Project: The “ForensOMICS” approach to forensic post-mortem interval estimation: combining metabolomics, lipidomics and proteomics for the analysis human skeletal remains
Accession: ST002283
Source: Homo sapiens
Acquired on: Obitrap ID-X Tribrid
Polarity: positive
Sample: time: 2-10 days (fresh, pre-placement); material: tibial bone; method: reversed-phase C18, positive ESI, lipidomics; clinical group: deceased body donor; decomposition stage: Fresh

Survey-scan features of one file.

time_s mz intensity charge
591 369.3530 9.3e5 -
591 442.3387 6.7e5 -
591 916.7618 1.9e6 1
591 1037.8792 1.4e6 -
591 727.6440 1.1e6 -
591 925.7100 7.9e5 -
591 584.4380 7.0e5 -
591 637.1154 7.0e5 -
592 612.4276 7.4e5 -
592 817.7162 1.6e6 1
592 985.8375 9.1e5 -
592 841.5247 6.6e5 -
593 670.6122 2.7e6 1
593 857.6846 2.2e6 -
593 909.2587 1.1e6 -
593 554.0602 1.0e6 -
593 509.6997 8.1e5 -
595 606.6184 3.3e6 1
595 954.7760 2.8e6 -
595 906.2601 2.5e6 -
595 907.2607 2.4e6 1
595 1036.8757 2.0e6 -
595 848.7343 1.3e6 1
595 888.6141 7.4e5 -
595 651.1227 6.7e5 -
595 820.7037 2.3e6 1
595 621.3942 8.5e5 -
596 644.5964 1.9e6 -
596 830.7203 7.1e5 -
597 810.7183 1.7e6 -
597 682.5991 1.1e6 1
597 858.6827 8.0e5 -
597 1012.8643 7.8e5 -
598 1013.8002 2.0e6 1
598 666.1326 7.8e5 -
599 768.6722 1.2e6 1
600 553.7261 1.2e6 -
600 996.8697 9.2e5 -
600 881.1182 8.7e5 -
600 990.8389 7.3e5 -
601 912.7335 3.3e6 -
601 879.6133 3.3e6 1
601 822.7177 1.8e6 1
601 1141.8240 1.6e6 -
601 1126.8322 9.4e5 -
601 583.0768 8.0e5 -
601 888.6147 7.0e5 -
601 612.7621 6.6e5 -
602 971.7894 3.1e6 -
602 940.8182 2.9e6 -
602 1184.8464 2.2e6 -
602 801.6977 1.9e6 1
602 708.6151 1.5e6 1
602 874.7539 1.3e6 -
602 931.6378 1.2e6 -
602 643.9091 8.7e5 -
602 840.7279 7.6e5 -
602 925.6905 6.9e5 -
602 599.3813 6.8e5 -
602 637.1158 6.6e5 -
602 523.0024 6.6e5 -
603 1021.8846 2.1e6 -
603 837.0917 1.2e6 -
603 624.9584 8.8e5 -
603 554.3939 8.7e5 -
603 1082.8052 6.6e5 -
603 945.6530 1.4e6 -
603 863.5379 8.0e5 2
604 941.8211 1.7e6 -
604 986.8389 9.6e5 -
604 842.0265 7.8e5 -
604 734.6308 9.6e5 -
604 540.4119 7.4e5 -
604 538.0123 7.1e5 -
605 496.3859 7.5e5 -
606 997.8059 3.0e6 1
606 1020.8808 2.6e6 -
606 536.4045 9.1e5 -
606 821.5715 3.2e6 -
606 901.6266 2.6e6 2
606 1096.7941 2.3e6 1
606 727.0268 1.9e6 -
606 815.0787 1.2e6 -
606 909.6242 1.2e6 1
606 859.1052 1.1e6 -
606 1038.7797 9.2e5 -
606 672.5265 7.9e5 -
607 866.7455 3.5e6 1
607 1168.8517 3.4e6 1
607 918.8037 1.4e6 -
607 690.9982 1.2e6 -
607 656.5321 8.6e5 -
607 989.6796 8.3e5 -
607 557.4452 7.8e5 -
607 710.4503 6.5e5 -
608 469.3623 6.6e5 -
609 817.6930 1.5e6 1
609 888.6143 8.0e5 -
609 980.7992 7.5e5 -
609 824.6976 7.2e5 -
609 685.5667 6.7e5 -
610 519.0436 1.2e6 -
610 897.7150 9.3e5 -
610 593.0894 8.9e5 -
610 651.1222 6.7e5 -
611 812.6983 1.1e6 1
611 668.9851 1.0e6 -
611 994.7537 7.7e5 -
611 776.5736 7.1e5 -
612 956.7912 4.0e6 1
612 893.7200 3.3e6 1
612 919.7353 2.2e6 -
612 867.7053 1.8e6 1
612 954.8311 1.1e6 1
612 980.8496 9.8e5 -
613 946.8079 2.4e6 1
613 658.6122 7.5e5 -
613 898.7191 7.2e5 -
613 618.6193 2.9e6 1
613 887.6113 2.1e6 -
613 865.6902 1.7e6 1
613 1082.8054 9.3e5 -
613 597.7526 7.9e5 -
614 842.0263 8.4e5 -
614 985.8281 6.8e5 -
616 980.2792 2.6e6 1
616 891.7049 1.9e6 1
616 850.7501 1.4e6 1
616 859.7011 1.3e6 -
616 966.7966 1.3e6 -
616 927.8053 1.1e6 -
616 876.7658 2.6e6 -
616 554.3941 7.1e5 -
616 841.7290 6.5e5 -
617 968.8100 7.6e5 -
617 926.8014 2.2e6 -
617 647.4603 8.4e5 -
619 941.7969 2.4e6 -
619 1010.8594 2.1e6 1
619 800.5619 1.8e6 -
619 884.7815 1.4e6 -
619 903.7859 9.9e5 -
619 824.6984 8.1e5 1
620 877.7694 1.7e6 -
620 982.8099 1.2e6 1
620 819.5123 1.2e6 1
620 553.7262 1.0e6 -
620 722.6304 7.5e5 -
620 478.9763 7.0e5 -
621 917.7201 8.6e5 -
621 944.7880 8.0e5 -
621 665.7980 7.4e5 -
621 778.5487 2.6e6 -
621 866.0993 2.1e6 -
621 902.7824 1.7e6 -
621 910.1254 1.4e6 -
621 798.0005 1.3e6 -
621 989.6785 1.0e6 1
621 776.4898 7.4e5 -
621 622.4410 7.0e5 -
621 950.7272 7.0e5 -
623 754.4753 7.1e5 -
623 954.1500 7.1e5 -
624 940.7952 3.3e6 -
624 932.1381 9.6e5 -
624 927.7081 9.5e5 -
624 966.8346 9.4e5 -
624 1015.8175 9.1e5 -
624 875.7544 8.9e5 -
624 899.7650 8.5e5 -
624 999.8249 8.3e5 -
624 615.4968 8.0e5 -
624 698.6093 7.7e5 -
625 858.6033 2.7e6 -
625 775.4858 1.8e6 -
625 945.6525 1.7e6 2
625 1009.7451 1.5e6 -
625 820.0142 1.0e6 -
625 1020.8802 7.9e5 -
625 534.3883 7.0e5 -
626 843.5845 3.0e6 2
626 924.1414 2.2e6 -
626 967.6660 1.3e6 -
626 573.4889 9.1e5 -
626 873.7465 8.5e5 -
626 953.7220 7.8e5 -
626 979.7188 7.6e5 -
626 838.7495 4.3e6 1
626 995.8690 2.3e6 -
626 888.1121 1.6e6 -
626 906.6694 1.4e6 -
626 968.8476 1.1e6 -
626 974.8379 1.1e6 1
626 775.9877 1.1e6 -
626 577.5205 8.0e5 -
626 846.7584 7.3e5 -
627 622.1059 1.7e6 -
627 523.4732 7.6e5 -
628 994.8647 2.9e6 -
628 684.6150 1.2e6 -
